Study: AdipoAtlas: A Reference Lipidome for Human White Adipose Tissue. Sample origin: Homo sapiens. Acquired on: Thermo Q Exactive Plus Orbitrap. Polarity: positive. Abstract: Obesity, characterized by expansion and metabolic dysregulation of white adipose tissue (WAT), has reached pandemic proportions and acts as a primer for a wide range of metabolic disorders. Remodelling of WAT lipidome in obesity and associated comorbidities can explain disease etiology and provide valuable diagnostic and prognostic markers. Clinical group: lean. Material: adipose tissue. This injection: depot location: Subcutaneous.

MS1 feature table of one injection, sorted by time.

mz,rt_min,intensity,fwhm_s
103.956,10.73,1.4e6,3
100.076,10.77,5.7e6,7
146.980,10.78,4.6e6,7
350.305,10.79,1.1e6,10
342.337,10.79,1.1e6,9
615.455,10.79,1.0e6,8
114.092,10.79,1.2e6,56
397.271,10.79,5.4e5,11
325.310,10.80,1.2e6,9
214.084,10.80,9.9e5,8
146.980,10.82,4.7e6,3
214.095,10.82,1.1e6,34
593.442,10.84,1.3e6,9
141.000,10.85,3.7e6,11
103.956,10.85,1.6e6,10
423.347,10.85,8.9e5,9
223.096,10.85,7.1e5,19
348.347,10.87,1.2e6,10
331.320,10.87,5.2e5,10
658.449,10.89,6.8e5,13
571.429,10.91,1.7e6,8
603.426,10.92,7.3e5,8
214.084,10.94,1.2e6,17
571.931,10.94,9.1e5,8
223.096,10.94,8.1e5,5
121.966,10.94,8.1e5,185
338.341,10.96,8.7e5,11
643.774,10.98,9.6e5,17
549.416,10.98,1.6e6,9
549.918,11.01,1.0e6,9
223.096,11.01,6.7e5,5
644.442,11.01,5.3e5,15
159.011,11.03,1.1e6,12
220.934,11.03,1.1e6,55
581.413,11.04,9.2e5,8
629.098,11.04,1.1e6,16
581.915,11.06,5.5e5,9
527.403,11.07,1.8e6,9
629.433,11.08,1.2e6,16
214.095,11.09,8.9e5,22
614.757,11.13,1.4e6,15
214.084,11.13,1.1e6,4
105.954,11.13,7.1e5,103
505.390,11.15,1.8e6,10
103.956,11.15,1.4e6,6
600.082,11.16,1.3e6,15
236.071,11.16,6.1e5,42
141.000,11.17,3.9e6,6
177.055,11.17,1.5e6,49
614.423,11.17,1.4e6,15
559.400,11.17,1.0e6,9
146.980,11.18,4.9e6,27
114.092,11.18,1.2e6,31
463.378,11.19,2.0e6,11
159.011,11.20,1.1e6,3
214.084,11.21,8.9e5,4
599.748,11.22,1.3e6,16
312.326,11.22,6.7e5,10
149.023,11.23,1.6e6,16
159.011,11.23,1.1e6,5
600.416,11.23,7.5e5,16
464.382,11.23,6.3e5,11
585.741,11.23,6.2e5,15
459.302,11.23,5.8e5,11
141.000,11.24,3.4e6,3
483.376,11.24,1.5e6,9
214.084,11.24,1.1e6,15
478.410,11.24,5.1e5,10
585.072,11.25,1.3e6,14
324.326,11.26,1.5e6,10
476.329,11.26,5.1e5,13
223.096,11.27,7.5e5,17
869.093,11.27,6.5e5,15
585.407,11.30,1.2e6,13
159.011,11.30,1.1e6,6
214.095,11.30,9.7e5,19
537.387,11.30,9.4e5,10
461.865,11.30,5.4e5,10
570.731,11.31,8.0e5,16
868.591,11.32,7.3e5,15
100.076,11.33,5.8e6,7
461.363,11.34,1.1e6,10
847.079,11.34,8.3e5,16
539.403,11.36,5.8e5,9
570.397,11.36,6.6e5,17
103.956,11.37,1.4e6,8
846.578,11.40,1.0e6,16
434.384,11.40,5.4e5,9
141.000,11.41,3.4e6,5
439.350,11.41,6.7e5,10
288.922,11.42,1.7e6,106
515.374,11.46,7.5e5,9
824.565,11.47,1.3e6,16
368.425,11.47,5.0e5,12
216.923,11.49,7.6e5,88
568.457,11.49,4.9e5,10
214.095,11.49,8.1e5,10
517.390,11.49,6.2e5,8
159.011,11.51,1.1e6,11
219.174,11.51,8.0e5,9
